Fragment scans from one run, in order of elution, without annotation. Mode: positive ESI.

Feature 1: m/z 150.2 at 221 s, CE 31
**LARGE [30-100%]** 107.1, 123.1, 131.1, 132.1
**MEDIUM [5-30%]** 121.1, 122.1, 130.1, 133.1, 150.1
**SMALL [0-5%]** 104.1, 108.2, 148.2

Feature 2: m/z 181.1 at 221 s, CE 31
**LARGE [30-100%]** 133.1, 134.1, 148.9
**MEDIUM [5-30%]** 135.1, 163.1
**SMALL [0-5%]** 132.3, 161.1, 162.1

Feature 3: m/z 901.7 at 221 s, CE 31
**LARGE [30-100%]** 723.6, 752.1, 775.6, 785.1, 843.6, 860.2, 872.2
**MEDIUM [5-30%]** 625.8, 779.2, 786.6, 813.4, 814.6, 872.9, 887.3

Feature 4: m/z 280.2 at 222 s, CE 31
**LARGE [30-100%]** 234.2
**MEDIUM [5-30%]** 235.2, 236.2
**SMALL [0-5%]** 207.2, 219.2

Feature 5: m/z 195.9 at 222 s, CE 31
**LARGE [30-100%]** 163.9
**MEDIUM [5-30%]** 177.1, 178.1
**SMALL [0-5%]** 151.1, 167.0

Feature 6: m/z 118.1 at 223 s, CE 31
**LARGE [30-100%]** 72.1

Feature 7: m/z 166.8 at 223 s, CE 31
**LARGE [30-100%]** 120.1, 135.0, 149.1, 150.2
**MEDIUM [5-30%]** 107.1, 121.1, 123.0, 125.1, 134.2, 138.1, 139.1, 148.1
**SMALL [0-5%]** 124.2, 136.0

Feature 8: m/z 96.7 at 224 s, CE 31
**LARGE [30-100%]** 69.1, 79.2
**MEDIUM [5-30%]** 67.3, 68.1, 70.3

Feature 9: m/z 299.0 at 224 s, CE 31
**LARGE [30-100%]** 150.1

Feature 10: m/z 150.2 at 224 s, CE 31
**LARGE [30-100%]** 131.1, 132.1
**MEDIUM [5-30%]** 122.1, 123.2, 130.2, 133.1, 150.2

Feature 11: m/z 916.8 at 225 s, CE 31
**LARGE [30-100%]** 690.3, 707.2, 744.0, 800.3, 842.8, 848.6, 849.4
**MEDIUM [5-30%]** 642.0, 689.2, 743.4, 801.1, 835.1, 850.4, 885.2

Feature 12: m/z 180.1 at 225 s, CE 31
**LARGE [30-100%]** 133.1, 134.1, 161.1, 163.1
**MEDIUM [5-30%]** 119.2, 121.1, 132.2, 135.2, 162.2
**SMALL [0-5%]** 59.2, 151.1

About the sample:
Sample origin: Rattus norvegicus
Acquired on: Thermo Q Exactive Orbitrap
Study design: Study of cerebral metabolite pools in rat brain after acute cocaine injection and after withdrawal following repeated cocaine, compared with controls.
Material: brain tissue
Method: positive mode, reversed phase C18-PFP
Sample: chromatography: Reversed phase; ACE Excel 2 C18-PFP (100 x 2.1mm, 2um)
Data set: Cocaine administration and withdrawal
Accession: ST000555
